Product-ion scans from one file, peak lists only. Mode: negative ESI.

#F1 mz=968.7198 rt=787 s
* 96.9695 -> 23
* 176.9371 -> 18
* 191.1745 -> 17
* 194.9473 -> 32
* 442.8068 -> 26
* 576.8055 -> 100
* 700.2616 -> 18

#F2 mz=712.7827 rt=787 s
* 78.9589 -> 16
* 96.9698 -> 100
* 176.9360 -> 47
* 194.9464 -> 57
* 279.9268 -> 11
* 285.1682 -> 15
* 338.2086 -> 11
* 379.3530 -> 12
* 531.1762 -> 11
* 694.1075 -> 14

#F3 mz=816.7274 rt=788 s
* 96.9693 -> 100
* 320.2240 -> 88
* 396.7880 -> 79
* 417.4597 -> 73
* 548.7213 -> 87

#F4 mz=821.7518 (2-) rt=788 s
* 176.9359 -> 46
* 194.9464 -> 100
* 225.3459 -> 17
* 372.8391 -> 26
* 424.3876 -> 21
* 454.8561 -> 22
* 806.6517 -> 27
* 860.6876 -> 85
* 958.6677 -> 47
* 1155.5247 -> 26
* 1532.0255 -> 28

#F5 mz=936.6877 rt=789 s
* 74.6045 -> 79
* 117.4193 -> 92
* 153.5755 -> 86
* 168.6146 -> 88
* 311.3139 -> 100
* 348.5225 -> 84
* 770.3898 -> 95

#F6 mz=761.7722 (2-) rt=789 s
* 105.0387 -> 10
* 141.1269 -> 11
* 150.3204 -> 10
* 176.6650 -> 12
* 176.9359 -> 60
* 191.4328 -> 13
* 194.9469 -> 100
* 226.6392 -> 11
* 267.7950 -> 13
* 555.8911 -> 14
* 686.7001 -> 16
* 704.7109 -> 17
* 722.7152 -> 42
* 740.7236 -> 23
* 838.7111 -> 44
* 1039.1478 -> 15
* 1417.8889 -> 15

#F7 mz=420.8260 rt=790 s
* 52.9433 -> 18
* 60.8865 -> 17
* 80.9649 -> 100
* 89.1162 -> 18
* 212.8211 -> 19
* 283.8065 -> 22
* 306.8123 -> 18
* 333.0589 -> 22

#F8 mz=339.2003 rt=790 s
* 70.0140 -> 2
* 78.9589 -> 3
* 96.9698 -> 4
* 98.9737 -> 4
* 118.1118 -> 4
* 200.1327 -> 2
* 200.9235 -> 4
* 302.8696 -> 10
* 339.2004 -> 100

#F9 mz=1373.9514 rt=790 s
* 101.8610 -> 10
* 152.9958 -> 71
* 171.9806 -> 9
* 227.2016 -> 68
* 253.2173 -> 100
* 281.2485 -> 84
* 363.1986 -> 14
* 381.2047 -> 15
* 389.2098 -> 20
* 417.2405 -> 13
* 645.4487 -> 23
* 671.4670 -> 15
* 797.0182 -> 13
* 899.3099 -> 11
* 1373.9509 -> 72

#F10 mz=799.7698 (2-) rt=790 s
* 160.5918 -> 10
* 161.3340 -> 11
* 176.9355 -> 63
* 177.9728 -> 12
* 194.9466 -> 100
* 204.6020 -> 11
* 204.6609 -> 11
* 248.2622 -> 13
* 360.0339 -> 13
* 369.0055 -> 14
* 380.7716 -> 17
* 403.9993 -> 16
* 558.8785 -> 16
* 620.7660 -> 21
* 664.7121 -> 23
* 718.7501 -> 35
* 816.7317 -> 36

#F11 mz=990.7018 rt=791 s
* 90.0380 -> 20
* 96.9695 -> 82
* 116.0143 -> 19
* 130.0791 -> 19
* 194.9475 -> 21
* 447.4305 -> 24
* 580.7687 -> 24
* 598.7859 -> 100
* 814.6473 -> 24
* 893.3568 -> 24
* 920.6125 -> 26

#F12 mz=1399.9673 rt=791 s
* 96.9698 -> 6
* 152.9961 -> 55
* 197.8082 -> 4
* 253.2176 -> 100
* 281.2487 -> 98
* 330.2469 -> 5
* 389.2096 -> 25
* 407.2180 -> 9
* 417.2387 -> 8
* 671.4662 -> 54
* 1399.9752 -> 71

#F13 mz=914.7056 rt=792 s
* 96.9694 -> 100
* 194.9461 -> 31
* 269.1321 -> 27
* 307.1587 -> 25
* 406.9090 -> 24
* 534.5453 -> 26
* 542.0477 -> 42
* 566.7432 -> 33
* 584.7521 -> 39
* 620.7731 -> 39
* 662.5811 -> 30
* 687.1070 -> 30
* 791.3544 -> 31

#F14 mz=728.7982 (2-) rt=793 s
* 104.3100 -> 12
* 125.5829 -> 14
* 176.9358 -> 19
* 194.9463 -> 54
* 275.1255 -> 15
* 336.8878 -> 100
* 434.8645 -> 63
* 576.8027 -> 26
* 668.3493 -> 16
* 668.8373 -> 14
* 674.7857 -> 16
* 968.6093 -> 17
* 1028.4513 -> 17
* 1095.1202 -> 18
* 1350.4506 -> 18

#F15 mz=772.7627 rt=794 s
* 66.9630 -> 7
* 78.9588 -> 9
* 83.0089 -> 9
* 90.9855 -> 8
* 96.9696 -> 50
* 108.9990 -> 8
* 194.9475 -> 38
* 329.9103 -> 9
* 420.8265 -> 13
* 424.8000 -> 36
* 442.8096 -> 100
* 460.8183 -> 81
* 478.8285 -> 85
* 522.7787 -> 10
* 558.7954 -> 12
* 576.8057 -> 20

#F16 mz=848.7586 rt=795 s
* 96.9694 -> 29
* 142.0135 -> 18
* 185.1349 -> 19
* 194.9459 -> 84
* 214.0893 -> 18
* 215.8332 -> 17
* 297.0079 -> 19
* 347.6602 -> 19
* 420.8266 -> 29
* 438.8389 -> 24
* 446.4077 -> 18
* 456.8466 -> 100
* 541.1766 -> 20

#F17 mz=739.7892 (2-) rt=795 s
* 102.9126 -> 12
* 128.4081 -> 12
* 129.0714 -> 13
* 157.3851 -> 13
* 176.9359 -> 50
* 194.9471 -> 100
* 506.8252 -> 15
* 580.7792 -> 23
* 598.7849 -> 60
* 696.7643 -> 80
* 1461.2693 -> 17

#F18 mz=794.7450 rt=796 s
* 64.0468 -> 22
* 96.9696 -> 41
* 178.1012 -> 23
* 198.9185 -> 21
* 216.9286 -> 24
* 300.8643 -> 23
* 305.7063 -> 23
* 370.8927 -> 26
* 464.7882 -> 43
* 526.7455 -> 89
* 537.7211 -> 29
* 544.7531 -> 100
* 562.7640 -> 48
* 580.7733 -> 45
* 598.7856 -> 35

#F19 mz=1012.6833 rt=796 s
* 118.1120 -> 77
* 272.7415 -> 87
* 492.5650 -> 100
* 503.7043 -> 86

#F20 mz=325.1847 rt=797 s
* 91.3241 -> 2
* 163.0692 -> 1
* 183.0119 -> 1
* 325.1847 -> 100

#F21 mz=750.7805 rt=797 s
* 78.9590 -> 6
* 96.9695 -> 27
* 176.9359 -> 10
* 194.9471 -> 50
* 216.9283 -> 12
* 307.7523 -> 5
* 336.8883 -> 7
* 402.8129 -> 8
* 420.8269 -> 40
* 438.8361 -> 36
* 456.8474 -> 100

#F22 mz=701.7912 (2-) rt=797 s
* 96.9695 -> 100
* 142.1779 -> 12
* 148.6789 -> 12
* 176.9359 -> 89
* 181.4832 -> 14
* 194.9464 -> 95
* 216.9294 -> 13
* 331.5666 -> 13
* 361.4226 -> 13
* 535.1323 -> 13
* 580.7803 -> 16
* 602.7625 -> 42
* 620.7717 -> 20
* 718.7473 -> 71
* 741.0552 -> 14
* 816.7286 -> 43
* 1374.1140 -> 15

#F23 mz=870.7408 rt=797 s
* 70.0529 -> 15
* 94.0925 -> 18
* 96.9697 -> 100
* 176.9350 -> 20
* 194.9476 -> 34
* 216.9309 -> 21
* 442.8105 -> 35
* 460.8175 -> 33
* 474.2669 -> 19
* 478.8283 -> 23
* 542.9875 -> 25
* 576.8059 -> 75

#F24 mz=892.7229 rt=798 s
* 96.9696 -> 38
* 194.9467 -> 31
* 295.0926 -> 23
* 533.0775 -> 33
* 544.7541 -> 90
* 562.7687 -> 35
* 580.7773 -> 29
* 598.7875 -> 100
* 859.1596 -> 24

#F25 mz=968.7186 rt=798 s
* 96.9696 -> 32
* 124.9844 -> 21
* 176.9356 -> 24
* 194.9467 -> 44
* 381.9089 -> 25
* 442.8041 -> 29
* 445.7218 -> 26
* 576.8055 -> 100
* 899.4592 -> 26
* 914.0710 -> 23
* 925.6029 -> 26

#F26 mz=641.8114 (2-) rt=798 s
* 91.3175 -> 20
* 96.9696 -> 61
* 176.9361 -> 54
* 194.9469 -> 100
* 216.9290 -> 16
* 447.9154 -> 9
* 452.1066 -> 9
* 517.5649 -> 8
* 544.7549 -> 38
* 562.7641 -> 15
* 580.7789 -> 42
* 598.7867 -> 59
* 696.7651 -> 37
* 1069.7628 -> 10
* 1215.1421 -> 10

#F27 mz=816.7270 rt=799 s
* 96.9692 -> 69
* 165.0807 -> 65
* 198.9178 -> 82
* 529.8744 -> 71
* 548.7255 -> 84
* 566.7396 -> 100

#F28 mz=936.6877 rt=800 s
* 78.9586 -> 69
* 83.0484 -> 66
* 143.9110 -> 77
* 429.2383 -> 70
* 544.0275 -> 78
* 668.6948 -> 100
* 704.7074 -> 96

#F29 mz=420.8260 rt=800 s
* 51.9024 -> 13
* 80.9649 -> 100
* 139.1801 -> 17
* 384.8689 -> 17

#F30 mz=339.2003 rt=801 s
* 65.0406 -> 2
* 113.1393 -> 2
* 174.1679 -> 2
* 200.9221 -> 4
* 325.4025 -> 2
* 339.2003 -> 100

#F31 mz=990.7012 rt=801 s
* 96.9698 -> 26
* 544.7564 -> 100
* 562.7611 -> 32
* 568.1771 -> 32
* 633.6572 -> 33
* 871.5206 -> 30

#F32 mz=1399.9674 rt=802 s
* 96.9695 -> 27
* 128.9366 -> 22
* 152.9965 -> 31
* 253.2166 -> 88
* 281.2495 -> 90
* 313.7233 -> 23
* 332.3741 -> 28
* 772.4446 -> 27
* 935.7722 -> 28
* 1007.5627 -> 30
* 1399.9750 -> 100

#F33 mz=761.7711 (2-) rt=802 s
* 133.2521 -> 17
* 141.8408 -> 17
* 176.9360 -> 78
* 183.9060 -> 16
* 194.9464 -> 83
* 216.9307 -> 19
* 235.6364 -> 19
* 396.3804 -> 16
* 476.8349 -> 17
* 543.4161 -> 23
* 554.2783 -> 19
* 559.9440 -> 18
* 686.6996 -> 22
* 722.7237 -> 20
* 740.7322 -> 29
* 838.7095 -> 100

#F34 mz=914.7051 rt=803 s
* 96.9693 -> 100
* 265.0134 -> 49
* 432.0814 -> 58
* 566.7333 -> 73
* 584.7491 -> 86
* 802.7951 -> 62
* 837.6649 -> 56
* 859.2817 -> 56

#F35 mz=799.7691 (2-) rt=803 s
* 121.4892 -> 10
* 131.2058 -> 15
* 162.7437 -> 14
* 176.9360 -> 72
* 194.9469 -> 85
* 216.9284 -> 21
* 700.7355 -> 25
* 718.7476 -> 96
* 816.7216 -> 100
* 1377.9617 -> 27
* 1537.9767 -> 23

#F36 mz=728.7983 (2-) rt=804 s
* 147.0550 -> 10
* 176.9362 -> 14
* 194.9468 -> 21
* 266.6713 -> 9
* 318.8773 -> 15
* 322.1920 -> 10
* 336.8860 -> 100
* 408.6274 -> 11
* 434.8637 -> 48
* 448.5977 -> 11
* 576.8067 -> 17
* 868.8663 -> 12
* 897.0249 -> 13
* 899.8650 -> 13
* 1407.6699 -> 14

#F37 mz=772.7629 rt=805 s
* 54.0332 -> 7
* 63.0722 -> 8
* 66.0715 -> 11
* 78.8962 -> 9
* 78.9585 -> 13
* 96.9696 -> 83
* 114.8722 -> 10
* 125.9378 -> 11
* 176.1671 -> 10
* 176.9358 -> 41
* 194.9464 -> 18
* 402.8135 -> 14
* 424.7982 -> 63
* 442.8095 -> 100
* 460.8217 -> 89
* 478.8286 -> 100
* 522.7800 -> 16
* 540.7853 -> 15
* 543.1902 -> 13
* 558.7938 -> 16
* 576.8082 -> 16

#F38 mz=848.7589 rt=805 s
* 96.9692 -> 25
* 132.1498 -> 11
* 133.9889 -> 11
* 176.9359 -> 44
* 194.9469 -> 71
* 216.9290 -> 14
* 248.9740 -> 13
* 362.7267 -> 12
* 420.8261 -> 17
* 438.8321 -> 13
* 456.8467 -> 100
* 793.5778 -> 16

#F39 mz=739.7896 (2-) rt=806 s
* 138.4316 -> 12
* 176.9363 -> 28
* 194.9465 -> 100
* 598.7862 -> 68
* 696.7633 -> 86
* 754.1614 -> 15
* 1161.3986 -> 15

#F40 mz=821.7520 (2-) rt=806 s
* 136.0784 -> 10
* 140.0781 -> 10
* 158.6864 -> 12
* 176.9360 -> 32
* 194.9466 -> 100
* 216.9284 -> 23
* 286.3295 -> 13
* 652.6785 -> 17
* 860.6885 -> 67
* 958.6717 -> 72
* 1125.1761 -> 23

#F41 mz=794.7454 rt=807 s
* 96.9697 -> 100
* 176.9360 -> 33
* 184.1332 -> 20
* 216.9294 -> 24
* 262.2740 -> 21
* 459.5591 -> 21
* 526.7471 -> 88
* 530.7686 -> 20
* 544.7566 -> 88
* 562.7698 -> 42
* 580.7792 -> 90
* 598.7963 -> 27
* 630.0322 -> 24

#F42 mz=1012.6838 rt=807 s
* 126.0313 -> 39
* 186.0054 -> 41
* 211.1815 -> 48
* 317.7436 -> 60
* 335.9211 -> 47
* 415.0359 -> 49
* 459.1820 -> 48
* 545.6047 -> 57
* 584.7540 -> 100
* 642.5782 -> 47
* 700.7299 -> 49
* 758.4637 -> 49

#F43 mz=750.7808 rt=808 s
* 78.9587 -> 5
* 96.9696 -> 45
* 127.8483 -> 5
* 176.9360 -> 11
* 194.9473 -> 36
* 198.9175 -> 9
* 216.9289 -> 12
* 234.8293 -> 5
* 250.0587 -> 6
* 283.2095 -> 6
* 318.8763 -> 11
* 402.8150 -> 10
* 420.8262 -> 38
* 438.8369 -> 39
* 456.8461 -> 100
* 542.2466 -> 6
* 671.8313 -> 5

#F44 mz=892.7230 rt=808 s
* 74.0576 -> 13
* 96.9695 -> 67
* 194.8374 -> 18
* 194.9465 -> 19
* 198.9179 -> 21
* 409.2225 -> 15
* 464.7867 -> 19
* 482.7963 -> 16
* 526.7404 -> 16
* 530.6416 -> 14
* 544.7587 -> 88
* 566.3595 -> 15
* 580.7771 -> 26
* 598.7885 -> 100
* 773.1935 -> 17
* 799.9907 -> 18
* 811.3035 -> 15
* 869.3415 -> 18

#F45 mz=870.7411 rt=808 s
* 96.9695 -> 93
* 176.9359 -> 36
* 194.9463 -> 39
* 216.9295 -> 18
* 225.2674 -> 19
* 259.1776 -> 18
* 442.8072 -> 42
* 460.8199 -> 83
* 478.8275 -> 70
* 576.8056 -> 100

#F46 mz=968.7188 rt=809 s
* 96.9697 -> 33
* 176.9360 -> 28
* 194.9465 -> 40
* 296.2948 -> 19
* 335.7448 -> 15
* 357.9151 -> 17
* 460.8206 -> 38
* 576.8058 -> 100
* 580.8740 -> 17
* 631.2076 -> 18
* 666.4885 -> 19
* 753.1578 -> 17
* 779.2516 -> 21
* 948.3235 -> 21

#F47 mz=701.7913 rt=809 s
* 57.0247 -> 11
* 60.0138 -> 12
* 75.0280 -> 11
* 96.9698 -> 100
* 176.9352 -> 41
* 194.9465 -> 80
* 197.8220 -> 15
* 216.9295 -> 20
* 408.0514 -> 15
* 648.4327 -> 16

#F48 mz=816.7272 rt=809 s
* 69.0927 -> 50
* 74.9583 -> 53
* 75.0847 -> 46
* 87.9203 -> 49
* 96.9696 -> 100
* 165.0125 -> 56
* 172.0620 -> 62
* 198.9181 -> 59
* 199.7968 -> 56
* 218.9645 -> 57
* 274.1544 -> 69
* 548.7200 -> 90
* 584.7540 -> 81

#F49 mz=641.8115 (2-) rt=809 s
* 89.7415 -> 8
* 90.6957 -> 8
* 91.3241 -> 41
* 96.9697 -> 90
* 97.7169 -> 7
* 132.9911 -> 7
* 134.2613 -> 7
* 135.7683 -> 8
* 148.0065 -> 7
* 176.9363 -> 54
* 194.9466 -> 100
* 202.8486 -> 7
* 216.9283 -> 30
* 255.9979 -> 7
* 314.9071 -> 9
* 460.8169 -> 11
* 463.0883 -> 8
* 544.7586 -> 21
* 562.7661 -> 32
* 580.7756 -> 43
* 598.7880 -> 77
* 626.1821 -> 8
* 696.7621 -> 55
* 930.0046 -> 8
* 1007.3046 -> 10

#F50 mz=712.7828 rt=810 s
* 76.9613 -> 9
* 78.9587 -> 16
* 96.9696 -> 100
* 176.9361 -> 48
* 177.8317 -> 10
* 194.9467 -> 50
* 246.7730 -> 12
* 251.9277 -> 11
* 365.8401 -> 10
* 583.2098 -> 13
* 701.7172 -> 12

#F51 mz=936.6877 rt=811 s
* 70.0854 -> 44
* 96.9695 -> 100
* 194.9479 -> 62
* 267.7935 -> 54
* 335.9671 -> 47
* 650.6752 -> 54
* 668.6928 -> 67
* 686.6983 -> 61
* 913.9208 -> 63

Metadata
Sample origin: Homo sapiens
Instrument: Thermo Q Exactive Orbitrap
Preparation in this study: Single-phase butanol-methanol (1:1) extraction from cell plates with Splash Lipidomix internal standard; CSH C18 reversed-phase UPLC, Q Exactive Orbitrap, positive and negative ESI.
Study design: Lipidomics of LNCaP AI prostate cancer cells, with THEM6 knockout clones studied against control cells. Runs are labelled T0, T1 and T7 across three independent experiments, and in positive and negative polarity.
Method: negative polarity, reversed-phase C18
Material: LNCaP AI cells
Extract: butanol-methanol (1:1)
Strain: LNCaP AI
Title: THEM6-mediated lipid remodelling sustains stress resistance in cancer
